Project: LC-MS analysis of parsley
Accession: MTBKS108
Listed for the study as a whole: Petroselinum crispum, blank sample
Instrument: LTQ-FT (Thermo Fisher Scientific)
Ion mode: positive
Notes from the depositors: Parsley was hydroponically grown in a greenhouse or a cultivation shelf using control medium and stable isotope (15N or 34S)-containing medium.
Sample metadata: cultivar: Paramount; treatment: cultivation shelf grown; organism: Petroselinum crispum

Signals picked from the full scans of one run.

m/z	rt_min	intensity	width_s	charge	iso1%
614.3434	44.09	5.1e4	11	-	-
552.9127	44.09	4.7e4	8	-	-
697.1614	44.09	3.9e4	21	1	49
497.1138	44.12	1.2e5	19	1	18
691.1300	44.12	4.6e4	11	-	-
474.1906	44.12	4.0e4	13	-	-
436.2178	44.15	9.3e4	25	1	18
401.1807	44.15	7.5e4	21	1	22
478.1556	44.15	5.6e4	19	1	20
635.2716	44.15	4.4e4	23	1	37
715.1490	44.15	3.9e4	21	1	30
725.1562	44.15	3.7e4	23	1	38
738.2068	44.25	7.4e4	18	1	36
363.1649	44.25	3.6e4	12	-	-
506.2235	44.28	4.8e4	16	1	31
614.3125	44.31	6.7e4	16	-	-
389.1806	44.31	5.8e4	16	1	18
817.2192	44.35	1.3e5	14	1	45
482.2597	44.35	4.3e4	14	1	21
502.6231	44.35	4.0e4	16	-	-
614.3185	44.38	7.4e4	25	-	-
691.1017	44.38	6.2e4	14	-	-
789.8274	44.38	3.6e4	18	-	-
550.3226	44.41	6.6e4	16	1	31
502.6318	44.41	4.3e4	51	-	-
475.2175	44.45	3.8e4	26	1	31
543.2205	44.45	3.7e4	12	-	-
614.3446	44.48	6.4e4	12	-	-
699.3803	44.48	4.5e4	50	1	42
776.2404	44.54	8.2e4	14	1	38
614.3385	44.54	6.2e4	17	-	-
691.1301	44.54	5.4e4	12	-	-
552.9079	44.54	5.3e4	15	-	-
683.2929	44.54	4.1e4	16	1	51
511.1448	44.58	1.3e5	17	1	24
685.4010	44.61	5.6e4	33	1	37
414.2334	44.64	1.0e5	13	1	19
614.3299	44.64	5.1e4	11	-	-
552.8993	44.64	4.4e4	21	-	-
271.0601	44.67	6.1e4	13	-	-
810.4334	44.67	4.4e4	11	1	50
567.1709	44.70	7.3e4	17	1	30
409.1494	44.73	6.8e4	15	1	27
695.2928	44.73	6.7e4	27	1	36
826.3348	44.73	4.4e4	9	-	-
701.3959	44.73	3.9e4	13	1	32
853.3153	44.76	8.8e4	15	1	51
271.0602	44.79	3.9e4	6	-	-
451.0639	44.83	6.2e4	18	-	-
450.1970	44.83	5.5e4	12	1	30
434.1740	44.83	4.8e4	16	-	-
508.0540	44.83	4.6e4	18	1	30
865.3331	44.83	4.1e4	14	1	41
691.0836	44.86	1.0e5	16	-	-
681.2243	44.86	9.8e4	16	1	35
249.0603	44.86	8.5e4	12	-	-
1237.3109	44.86	6.1e4	12	1	47
377.0867	44.86	6.0e4	12	1	28
862.2986	44.86	5.3e4	16	1	51
290.0870	44.86	3.8e4	18	-	-
847.1917	44.86	3.7e4	13	1	42
921.4344	44.86	3.6e4	23	-	-
614.2979	44.89	1.2e5	12	-	-
552.8690	44.89	1.1e5	14	-	-
502.6098	44.89	7.0e4	12	-	-
936.1632	44.89	5.8e4	24	-	-
789.8053	44.89	5.5e4	16	-	-
1382.1247	44.89	5.2e4	10	-	-
479.1030	44.89	4.7e4	10	-	-
413.1009	44.89	4.5e4	23	-	-
394.9100	44.89	4.1e4	14	-	-
458.1659	44.92	6.1e4	21	-	-
415.1599	44.92	5.5e4	16	-	-
674.4835	44.92	4.3e4	64	-	-
395.0972	44.92	4.2e4	25	-	-
1312.3793	44.92	3.7e4	14	1	73
903.3142	44.95	1.2e5	21	1	58
739.2660	44.95	7.4e4	24	1	25
937.1695	44.95	6.7e4	23	1	40
907.2098	44.95	5.1e4	23	1	50
502.6236	44.95	4.9e4	16	-	-
921.2080	44.95	4.1e4	21	-	-
724.2298	44.95	3.7e4	21	-	-
905.2339	44.95	3.6e4	20	-	-
614.3119	44.99	1.4e5	10	-	-
691.0978	44.99	1.2e5	10	-	-
1295.3517	44.99	8.0e4	21	1	79
271.0812	44.99	7.4e4	8	-	-
789.8217	44.99	6.5e4	16	-	-
394.9196	44.99	5.0e4	20	-	-
552.8895	44.99	4.9e4	23	-	-
518.8377	44.99	4.3e4	61	-	-
552.8973	45.02	1.4e5	10	-	-
691.1143	45.02	1.2e5	12	-	-
631.2086	45.02	1.2e5	17	1	26
635.2551	45.02	1.1e5	19	1	36
509.1059	45.02	1.1e5	24	-	-
1353.3948	45.02	1.0e5	19	1	74
502.6324	45.02	9.0e4	6	-	-
560.3223	45.02	8.6e4	59	-	-
573.1664	45.02	7.7e4	17	1	29
789.8406	45.02	7.3e4	16	-	-
519.2120	45.02	7.3e4	61	2	49
1411.4372	45.02	7.1e4	15	1	61
675.7502	45.02	6.9e4	59	-	-
1189.3483	45.02	5.8e4	17	1	62
963.2768	45.02	5.4e4	17	1	48
368.6009	45.02	4.7e4	14	-	-
613.6917	45.02	4.6e4	57	-	-
425.3074	45.02	4.4e4	14	-	-
577.1767	45.02	4.2e4	15	-	-
517.9663	45.02	4.0e4	53	-	-
1247.3889	45.02	4.0e4	11	1	53
651.1564	45.02	4.0e4	13	-	-
958.2729	45.02	4.0e4	17	1	44
518.0906	45.02	3.8e4	59	-	-
751.7718	45.02	3.6e4	55	-	-
348.1290	45.05	1.4e5	22	1	18
994.2052	45.05	8.9e4	19	1	92
979.2494	45.05	5.4e4	17	1	45
560.7589	45.05	4.6e4	53	-	-
519.5869	45.05	4.3e4	57	2	53
966.1207	45.05	4.1e4	59	-	-
471.1302	45.05	3.9e4	24	-	-
493.1318	45.09	9.3e4	15	1	28
271.0812	45.09	8.1e4	9	-	-
502.6487	45.09	7.0e4	15	-	-
965.2528	45.09	6.4e4	20	1	45
667.1290	45.09	5.4e4	13	-	-
562.0728	45.09	4.7e4	59	-	-
595.1872	45.09	4.7e4	15	-	-
368.6085	45.09	4.5e4	9	-	-
1137.2960	45.12	9.6e4	13	1	66
1120.6120	45.12	8.0e4	61	-	-
1124.1130	45.12	7.7e4	59	-	-
879.2928	45.12	5.5e4	13	-	-
394.9376	45.12	5.2e4	11	-	-
1348.9180	45.12	4.0e4	43	-	-
1343.8821	45.12	4.0e4	15	-	-
1353.9970	45.12	3.7e4	49	-	-
614.3392	45.15	1.4e5	13	-	-
691.1249	45.15	1.1e5	9	-	-
409.1495	45.15	1.1e5	13	1	19
502.6417	45.15	8.2e4	7	-	-
1127.6361	45.15	6.7e4	61	-	-
1382.2129	45.15	6.2e4	7	-	-
1122.3598	45.15	6.0e4	66	-	-
1125.8714	45.15	5.4e4	59	-	-
532.2028	45.15	4.0e4	22	-	-
460.7584	45.15	3.9e4	11	-	-
839.1646	45.15	3.9e4	59	-	-
889.3344	45.15	3.8e4	16	-	-
525.0692	45.15	3.6e4	28	-	-
493.1320	45.17	6.5e4	7	-	-
1135.4270	45.17	4.6e4	11	1	62
552.9151	45.20	9.0e4	15	-	-
1231.3017	45.20	7.1e4	9	-	-
665.2605	45.20	3.7e4	12	-	-
691.1124	45.23	8.4e4	14	-	-
502.6330	45.23	4.6e4	7	-	-
691.1003	45.26	9.9e4	17	-	-
415.1600	45.26	6.2e4	14	-	-
1171.3534	45.26	4.6e4	12	1	82
614.3067	45.29	1.4e5	9	-	-
552.8780	45.29	1.2e5	7	-	-
691.0920	45.29	1.1e5	12	-	-
789.8213	45.29	6.8e4	10	-	-
997.3207	45.29	5.4e4	14	1	59
566.1291	45.29	5.1e4	16	-	-
368.5918	45.29	4.5e4	7	-	-
113.0334	45.32	3.9e4	7	-	-
1130.2420	45.35	1.4e5	27	1	37
691.1209	45.35	8.7e4	5	-	-
590.1960	45.35	4.4e4	7	-	-
1411.3822	45.38	7.2e4	19	2	119
1129.1880	45.38	5.6e4	29	1	82
552.9097	45.44	1.0e5	14	-	-
502.6454	45.44	6.4e4	25	-	-
1412.8863	45.44	5.6e4	19	-	-
671.2555	45.44	5.0e4	25	1	49
1382.2180	45.44	5.0e4	18	-	-
113.0334	45.44	4.2e4	16	-	-
502.6583	45.44	3.6e4	39	-	-
614.3458	45.47	1.1e5	16	-	-
552.9148	45.47	9.9e4	16	-	-
502.6507	45.47	6.3e4	16	-	-
703.3923	45.47	4.6e4	8	-	-
1105.7867	45.47	4.4e4	29	-	-
425.3197	45.47	3.7e4	14	-	-
368.6111	45.47	3.6e4	11	-	-
789.8648	45.50	5.7e4	12	-	-
394.9410	45.50	4.2e4	24	-	-
699.3807	45.54	4.7e4	29	1	28
566.1298	45.54	4.5e4	22	-	-
552.8863	45.58	7.2e4	45	-	-
1133.3186	45.58	5.1e4	30	-	-
614.3269	45.61	1.0e5	14	-	-
552.8977	45.61	8.8e4	22	-	-
691.1221	45.61	8.5e4	16	-	-
502.6368	45.61	5.9e4	18	-	-
